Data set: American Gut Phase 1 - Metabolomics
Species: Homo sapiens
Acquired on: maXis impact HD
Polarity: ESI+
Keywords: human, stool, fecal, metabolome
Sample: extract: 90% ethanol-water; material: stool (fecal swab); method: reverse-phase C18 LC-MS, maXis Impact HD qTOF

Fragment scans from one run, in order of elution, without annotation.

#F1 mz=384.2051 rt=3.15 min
- DOMINANT: 384.2055
- MINOR: 89.0602 166.0900 381.6984 382.1976
- TRACE: 133.0860 144.0770 177.1132 188.1028 210.1159

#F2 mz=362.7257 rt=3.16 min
- DOMINANT: 89.0600 133.0861
- MAJOR: 80.0555 102.0678 124.0811 155.1000 177.1125
- MINOR: 146.0935 199.1254 221.1387

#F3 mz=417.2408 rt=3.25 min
- DOMINANT: 89.0603 133.0863
- MAJOR: 144.0778 166.0899 177.1122 188.1036 210.1155 221.1391
- MINOR: 199.1249 232.1286

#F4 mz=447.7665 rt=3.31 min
- DOMINANT: 89.0601 133.0852 439.2517
- MAJOR: 166.0920 177.1111 188.1049 210.1156 221.1400 254.1429 439.7546

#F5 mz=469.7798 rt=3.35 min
- DOMINANT: 89.0601 133.0863
- MAJOR: 144.0752 166.0927 177.1129 188.1030 221.1384 232.1294 461.2663 461.7741

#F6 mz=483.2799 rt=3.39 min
- DOMINANT: 89.0602 133.0861 177.1125
- MAJOR: 144.0778 166.0907 188.1033 210.1169 221.1386 232.1311
- MINOR: 199.1257

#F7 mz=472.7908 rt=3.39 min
- DOMINANT: 89.0600 133.0857 177.1127
- MAJOR: 199.1267 221.1405
- MINOR: 80.0551 87.0456 102.0675 124.0807 155.0992

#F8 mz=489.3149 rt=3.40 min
- DOMINANT: 89.0604 133.0863 177.1128 483.2770 487.2606 487.7648
- MAJOR: 166.0893 188.1043 210.1179 483.7827

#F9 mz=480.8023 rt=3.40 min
- DOMINANT: 89.0596 133.0859 177.1115
- MAJOR: 144.0755 166.0913 188.1051 210.1163 221.1395 479.2486
- MINOR: 199.1250

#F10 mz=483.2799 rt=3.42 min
- DOMINANT: 89.0602 133.0860 177.1135
- MAJOR: 144.0770 166.0908 188.1055 199.1249 210.1167 221.1371 232.1324

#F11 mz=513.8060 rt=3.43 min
- DOMINANT: 89.0602 133.0849 177.1125 188.1035 505.2959 513.8001
- MAJOR: 144.0775 166.0916 210.1164 221.1364

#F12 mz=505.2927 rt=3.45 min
- DOMINANT: 89.0600 133.0859
- MAJOR: 144.0771 166.0905 177.1120 188.1048 210.1173 221.1391
- MINOR: 134.0908 232.1290

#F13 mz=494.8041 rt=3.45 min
- DOMINANT: 89.0596 133.0863 177.1127
- MAJOR: 102.0684 124.0813 155.0989 199.1261 221.1396
- MINOR: 80.0554 87.0429

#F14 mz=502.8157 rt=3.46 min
- DOMINANT: 89.0596 133.0862
- MAJOR: 144.0784 155.0972 166.0905 177.1124 188.1042 221.1381 232.1264 501.2590

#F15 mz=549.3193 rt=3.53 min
- DOMINANT: 89.0603 133.0854
- MAJOR: 144.0771 166.0926 177.1128 188.1038 210.1182 221.1389 232.1297 254.1432

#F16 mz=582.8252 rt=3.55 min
- DOMINANT: 582.8257
- MAJOR: 89.0593 571.3362 579.8449 580.3422
- MINOR: 133.0883 166.0918 221.1406 571.8312 580.8529

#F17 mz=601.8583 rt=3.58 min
- DOMINANT: 89.0599 133.0858 593.3442 601.8568
- MAJOR: 177.1120 221.1386 232.1312 590.8640 591.3698 593.8473

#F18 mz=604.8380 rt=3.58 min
- DOMINANT: 604.8396
- MAJOR: 89.0611 133.0857 593.3483 601.8606 602.3575
- MINOR: 144.0783 166.0895 177.1119 602.8611

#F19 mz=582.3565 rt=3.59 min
- DOMINANT: 89.0601 133.0859 177.1128
- MAJOR: 155.0997 199.1259 221.1389 243.1520
- MINOR: 87.0456 124.0814 265.1674

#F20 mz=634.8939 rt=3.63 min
- DOMINANT: 89.0597 133.0863 177.1137
- MAJOR: 188.1061 221.1415 232.1282 276.1548 633.3367 634.8968
- MINOR: 155.0985

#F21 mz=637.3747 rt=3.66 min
- DOMINANT: 89.0615 133.0852 177.1150
- MAJOR: 178.1187 221.1392 232.1324 254.1400 276.1593 298.6730 633.8306

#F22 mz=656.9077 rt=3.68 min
- DOMINANT: 89.0599 133.0876 177.1126
- MAJOR: 80.0549 144.0769 188.1017 221.1405 655.3582 656.9025
- MINOR: 166.0916

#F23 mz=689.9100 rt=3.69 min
- DOMINANT: 687.4348 689.9110
- MAJOR: 89.0597 133.0839 166.0922 177.1131 678.9114 681.4006 681.9011 688.3600

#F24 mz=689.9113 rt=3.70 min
- DOMINANT: 689.9149
- MAJOR: 89.0608 133.0854 177.1101 681.3969 687.4305
- MINOR: 87.0459 144.0775 682.4100 687.9452

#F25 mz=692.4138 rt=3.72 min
- DOMINANT: 89.0597 133.0862 177.1133
- MAJOR: 221.1395 287.1826 689.9148 690.4165
- MINOR: 144.0776 188.1027 681.4111

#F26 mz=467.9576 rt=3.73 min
- DOMINANT: 89.0608 133.0863
- MAJOR: 124.0826 144.0769 177.1136 215.1289 221.1412
- MINOR: 102.0705 155.0996 210.1187

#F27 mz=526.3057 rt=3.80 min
- DOMINANT: 89.0595 133.0862 210.1165
- MAJOR: 102.0686 144.0778 166.0909 177.1140 188.1036 215.1246 221.1394

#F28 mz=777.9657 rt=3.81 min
- DOMINANT: 89.0612 133.0856 777.9739
- MAJOR: 144.0813 452.7801 769.4562 769.9553 775.3505 775.4258 775.9788

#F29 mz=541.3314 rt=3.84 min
- DOMINANT: 89.0615 133.0869 177.1119 215.1280
- MAJOR: 80.0558 146.0950 166.0911 199.1282 221.1352 232.1317

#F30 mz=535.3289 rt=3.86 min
- DOMINANT: 89.0601 133.0862 177.1112
- MAJOR: 102.0684 146.0931 155.0983 199.1278
- MINOR: 87.0472 221.1376 533.2868

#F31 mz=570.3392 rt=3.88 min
- DOMINANT: 89.0604 133.0854 177.1115
- MAJOR: 155.1001 166.0900 175.0970 199.1244 221.1388 570.3348
- MINOR: 124.0793

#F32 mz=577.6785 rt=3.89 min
- DOMINANT: 89.0597 133.0854 177.1122
- MAJOR: 102.0695 199.1258 221.1416
- MINOR: 80.0562 124.0793 131.0717 155.1034

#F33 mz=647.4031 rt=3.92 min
- DOMINANT: 215.1285
- MAJOR: 647.4029
- MINOR: 89.0595 133.0887 197.1169 216.1329 259.1550 303.1812 611.3647 629.3708

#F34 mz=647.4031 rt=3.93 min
- DOMINANT: 215.1283
- MINOR: 89.0590 216.1299 259.1495 303.1803 347.2025 461.2984 611.3555 629.3743 647.4116

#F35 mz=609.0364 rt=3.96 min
- DOMINANT: 89.0620 133.0862 177.1143 221.1385
- MAJOR: 102.0692 131.0726 155.1002 178.1158 180.1021 303.1737

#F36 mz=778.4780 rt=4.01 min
- DOMINANT: 215.1277 778.4746
- MAJOR: 133.0883 177.1117 197.1181 259.1524
- MINOR: 125.0975 151.1137 216.1313 303.1837

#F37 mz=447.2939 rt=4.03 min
- DOMINANT: 447.2921
- MINOR: 428.3139 429.3210
- TRACE: 131.0928 177.1163 219.1887 246.1260 247.0314 409.1627 437.4427

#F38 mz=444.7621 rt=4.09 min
- DOMINANT: 215.1293
- MAJOR: 193.0899 245.1578 295.6783 298.6742 424.7354 427.2377 437.9323 438.8175 444.7565

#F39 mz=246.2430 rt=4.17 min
- DOMINANT: 246.2414
- MINOR: 106.0845 124.0847 166.0529 190.8769 212.1248 217.0426 228.2317
- TRACE: 88.0747 196.9497

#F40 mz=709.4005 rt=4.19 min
- DOMINANT: 709.4062
- MINOR: 188.1077 264.1100 279.0353 309.2286 355.1440 369.6637 555.7839 706.3203 706.9058

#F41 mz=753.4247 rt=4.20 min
- DOMINANT: 753.4286
- MAJOR: 444.1857 751.5236
- MINOR: 303.1687 358.1595 427.0810 471.4128 613.3391 737.0923 750.7429

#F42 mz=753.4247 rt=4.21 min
- DOMINANT: 753.4197
- MINOR: 163.1511 195.1078 323.8694 346.1866 391.2197 433.2022 605.1782 729.6696 751.7318

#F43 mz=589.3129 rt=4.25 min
- DOMINANT: 89.0622 299.1384 333.1855 464.2243 465.2271 466.2338
- MAJOR: 177.1102 346.1863 393.2107 406.2143

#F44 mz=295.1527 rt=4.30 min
- DOMINANT: 295.1493
- MINOR: 124.0756 135.0487 135.0973 139.0792 155.1031 157.0798 182.0527 215.0615 284.9113

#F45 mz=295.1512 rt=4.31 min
- DOMINANT: 295.1494
- MINOR: 107.0495 109.1014 119.0101 135.0815 153.1270 159.9711 182.0839 213.1481 219.0809

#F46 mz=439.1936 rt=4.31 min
- DOMINANT: 439.1875
- MINOR: 120.0917 133.0902 183.1022 235.1358 373.1335 379.1693 406.0807 437.1765 437.2436

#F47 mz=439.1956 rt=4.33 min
- DOMINANT: 439.1993
- MINOR: 123.1135 251.0966 283.1760 302.0127 375.0857 379.1762 400.2135 417.3183 437.2699

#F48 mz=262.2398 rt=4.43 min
- DOMINANT: 214.2178 262.2363
- MAJOR: 121.0990 189.0152 245.1065
- MINOR: 123.0806 180.0674 190.1239 193.1281 245.2220

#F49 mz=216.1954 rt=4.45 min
- DOMINANT: 216.1941
- MAJOR: 174.1840
- MINOR: 87.0474 123.0837 129.0677 133.9263 156.1714 198.1471 199.1672 199.1871

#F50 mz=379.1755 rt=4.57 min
- DOMINANT: 379.1714
- MAJOR: 121.1026 177.1252 237.1503 301.1681 319.1532 361.2810
- MINOR: 133.1005 241.1439 377.1929

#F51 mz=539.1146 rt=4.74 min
- DOMINANT: 539.1106
- MINOR: 95.0871 117.0913 134.9951 175.1310 249.9833 358.1511 480.0991 482.0944 537.2835

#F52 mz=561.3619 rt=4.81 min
- DOMINANT: 561.3543
- MINOR: 145.0978 163.0818 284.0439 335.0263 341.1881 502.9415 512.1257 541.3864 559.3170

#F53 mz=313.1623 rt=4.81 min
- DOMINANT: 313.1622
- MINOR: 97.1045 119.0591 151.1131 176.1142 215.1651 225.1586 236.1176 279.2384 291.0843

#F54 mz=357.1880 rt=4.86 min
- DOMINANT: 357.1893
- MINOR: 133.9733 165.0393 174.9742 183.1377 213.1623 298.9950 326.1906 340.3478 355.2486

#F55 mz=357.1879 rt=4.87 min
- DOMINANT: 357.1870
- MAJOR: 355.2445
- MINOR: 83.0102 97.0644 120.0841 142.0101 167.0423 223.2079 234.1641 288.1992

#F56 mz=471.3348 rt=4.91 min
- DOMINANT: 171.1384
- MAJOR: 453.3086
- MINOR: 172.1423 454.3134
- TRACE: 133.0859 177.1134 331.1666 469.1974

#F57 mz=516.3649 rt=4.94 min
- DOMINANT: 171.1385
- MAJOR: 497.3304 514.3593
- MINOR: 89.0600 133.0843 172.1411
- TRACE: 177.1112 498.3366

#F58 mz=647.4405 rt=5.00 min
- DOMINANT: 171.1385
- MINOR: 89.0595 133.0854 172.1413 629.4102 647.4466
- TRACE: 127.1126 215.1631 303.2169 630.4081

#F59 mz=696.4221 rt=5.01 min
- DOMINANT: 696.4237
- TRACE: 177.1152 273.1481 274.1201 391.1388 392.1623 547.3419 551.2939 693.4164 693.4812

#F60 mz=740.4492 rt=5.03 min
- DOMINANT: 740.4469
- MINOR: 172.1395
- TRACE: 171.1391 310.2055 343.1252 578.4410 595.3323 694.2653 704.3811 710.1146

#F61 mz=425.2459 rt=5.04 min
- DOMINANT: 425.2443
- MAJOR: 155.0991 171.1370 423.2010
- MINOR: 117.0711 127.1194 175.1097 221.1388 265.1904 278.7515

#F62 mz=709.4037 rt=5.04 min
- DOMINANT: 709.3992
- MINOR: 225.0030 376.2404 413.2575 449.2249 533.3651 651.4010 697.3808 706.4102 707.4191

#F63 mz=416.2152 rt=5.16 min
- DOMINANT: 119.0856
- MAJOR: 135.0808
- MINOR: 120.0900
- TRACE: 107.0858 133.0649 147.0663 281.1355 416.2192

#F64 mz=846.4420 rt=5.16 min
- DOMINANT: 119.0861 415.2119
- MAJOR: 135.0806 416.2154 432.2383 437.1934
- MINOR: 120.0890 281.1394 433.2419
- TRACE: 129.0544

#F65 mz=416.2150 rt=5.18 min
- DOMINANT: 119.0859
- MAJOR: 135.0808
- MINOR: 120.0887
- TRACE: 107.0853 136.0843 416.2143

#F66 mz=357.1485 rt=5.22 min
- DOMINANT: 357.1467
- MINOR: 119.0870 172.0183 184.0554 186.0303 188.0222 313.9756 332.1987 341.2561 355.2321

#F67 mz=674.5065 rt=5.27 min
- DOMINANT: 674.5012
- MAJOR: 117.0914 143.0866 357.1645
- MINOR: 131.0699 359.1544 363.2195 557.3159 657.4793 671.3710

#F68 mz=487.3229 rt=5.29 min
- DOMINANT: 487.3225
- MINOR: 133.0959 147.1178 155.0613 162.1159 277.0020 307.1916 411.2397 421.1333 426.1372

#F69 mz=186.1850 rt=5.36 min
- DOMINANT: 186.1878
- MINOR: 85.0640 128.9292

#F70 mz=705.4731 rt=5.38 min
- DOMINANT: 357.2771
- MAJOR: 355.2577 358.2841 373.2766
- MINOR: 161.1290 195.1235 285.1866 357.1509 374.2749 645.3263

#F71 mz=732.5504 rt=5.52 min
- DOMINANT: 732.5538
- MAJOR: 117.0935 297.1860 322.0695 373.2523 383.1615 439.9430 492.0625 577.3739 730.5369

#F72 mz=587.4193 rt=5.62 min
- DOMINANT: 199.1694
- MAJOR: 569.3911
- MINOR: 89.0566 200.1738 570.4001 587.4268
- TRACE: 133.0853 419.2238 584.2813 585.2840

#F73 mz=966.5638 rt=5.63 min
- DOMINANT: 869.5842
- MAJOR: 870.5850
- MINOR: 865.6287 871.5864 891.6127 949.5215
- TRACE: 169.1967 792.3386 872.5818 951.5248

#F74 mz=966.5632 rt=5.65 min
- DOMINANT: 869.5798
- MAJOR: 870.5834
- MINOR: 865.6491 871.5838 872.5850 891.6250
- TRACE: 177.1120 851.5682 864.6212 886.5554

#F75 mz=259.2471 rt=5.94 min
- DOMINANT: 230.2487
- MAJOR: 240.2304 259.2441
- MINOR: 212.2377 231.2492 232.2535 241.2337
- TRACE: 94.1320 115.9596 213.2508

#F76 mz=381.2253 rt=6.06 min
- DOMINANT: 381.2227
- MAJOR: 321.2016
- MINOR: 261.1832 341.2120 379.2050
- TRACE: 105.0719 233.1568 271.1475 359.2281 360.2199

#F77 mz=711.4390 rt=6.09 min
- DOMINANT: 89.0610 133.0860 709.3367 711.4351
- MAJOR: 85.1039 177.1134 291.2325 633.4553 709.4404 709.7791

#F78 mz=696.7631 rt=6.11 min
- DOMINANT: 89.0610 133.0863 695.1066 696.7621
- MAJOR: 177.1104 247.2056 291.2298 407.2044 637.3206 694.7759

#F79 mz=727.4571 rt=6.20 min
- DOMINANT: 227.2010
- MAJOR: 89.0603 133.0858 724.9598 725.4603
- MINOR: 177.1118 221.1388 228.2040 243.1512 291.2314

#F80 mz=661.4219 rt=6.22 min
- DOMINANT: 227.2010
- MAJOR: 133.0857 228.2046 658.4749 659.4771
- MINOR: 89.0600 177.1127 641.4466 658.9196 659.4225

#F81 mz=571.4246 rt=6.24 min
- DOMINANT: 227.2009
- MAJOR: 228.2042
- MINOR: 89.0602 133.0857 177.1133 553.3942 571.4252
- TRACE: 221.1382 375.1988 554.3978

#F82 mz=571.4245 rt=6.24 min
- DOMINANT: 227.2008
- MAJOR: 228.2038
- MINOR: 89.0604 133.0858 553.3947 554.3984 571.4257
- TRACE: 177.1136

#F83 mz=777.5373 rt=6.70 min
- DOMINANT: 777.5413
- MINOR: 89.0605 227.2052 247.2054 291.2286 773.5283 774.4900 774.6246 775.4480 775.5154

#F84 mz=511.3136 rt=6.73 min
- DOMINANT: 255.2325 511.3207
- MAJOR: 256.2353 509.3051
- MINOR: 104.1053 113.1314 186.1282 448.2697 449.2798 508.3023

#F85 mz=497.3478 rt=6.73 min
- DOMINANT: 495.2927
- MAJOR: 375.2494 435.2730 497.3458
- MINOR: 255.2279 259.2390 376.2484 436.2709 495.2273
- TRACE: 315.2279

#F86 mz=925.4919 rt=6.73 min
- DOMINANT: 925.4818
- MAJOR: 923.4888
- MINOR: 563.3702 625.3673 685.3894 686.3983 745.4156 865.4578 866.4570 921.4722

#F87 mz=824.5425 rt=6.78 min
- DOMINANT: 824.5437
- TRACE: 256.2343 595.3352 820.5822

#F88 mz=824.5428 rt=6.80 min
- DOMINANT: 824.5436
- TRACE: 255.2324 256.2371 257.2402 595.3284 820.5917

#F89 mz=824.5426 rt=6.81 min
- DOMINANT: 824.5452
- MINOR: 256.2409
- TRACE: 121.1011 133.0844 177.1138 255.2329 595.3265 821.5035 821.8043 822.4724

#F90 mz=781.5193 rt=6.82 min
- DOMINANT: 779.5138
- MINOR: 781.5196

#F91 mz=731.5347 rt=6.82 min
- DOMINANT: 255.2320
- MAJOR: 256.2364
- MINOR: 89.0598 133.0852 713.5047 731.5344
- TRACE: 177.1122 507.2746 714.5003

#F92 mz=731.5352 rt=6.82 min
- DOMINANT: 255.2323
- MAJOR: 256.2356 731.5336
- MINOR: 89.0605 133.0862 713.5045 714.5059
- TRACE: 177.1136 257.2385 507.2802

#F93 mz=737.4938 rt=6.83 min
- DOMINANT: 735.4868
- MINOR: 737.4951

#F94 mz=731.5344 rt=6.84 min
- DOMINANT: 255.2323
- MAJOR: 256.2350 731.5356
- MINOR: 89.0607 133.0871 713.5091
- TRACE: 257.2377 507.2766 714.5032

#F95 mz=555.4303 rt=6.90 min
- DOMINANT: 255.2321
- MAJOR: 256.2359
- MINOR: 537.3986 538.3997 555.4308
- TRACE: 89.0611 133.0857

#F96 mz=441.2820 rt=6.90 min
- DOMINANT: 441.2843
- TRACE: 88.0480 89.0599 127.0766 165.1681 175.1346 203.1792 254.8937 256.2420 299.2269

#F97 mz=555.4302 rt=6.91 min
- DOMINANT: 255.2325
- MAJOR: 256.2354 537.4006
- MINOR: 555.4290
- TRACE: 89.0597 133.0866 538.4028

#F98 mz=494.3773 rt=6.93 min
- DOMINANT: 255.2325
- MAJOR: 256.2360
- MINOR: 435.2719 491.3338
- TRACE: 89.0585 133.0859 257.2360 492.3376

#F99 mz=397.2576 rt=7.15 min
- DOMINANT: 397.2538
- MINOR: 115.0744 379.3112
- TRACE: 131.0491 135.0487 155.0159 203.1261 286.7441 290.2834 395.2232

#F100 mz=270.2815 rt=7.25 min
- DOMINANT: 270.2790
- MAJOR: 228.2325
- MINOR: 111.1185 126.1401 233.2236 268.2445
- TRACE: 95.0843 123.1163 151.1507 257.1751
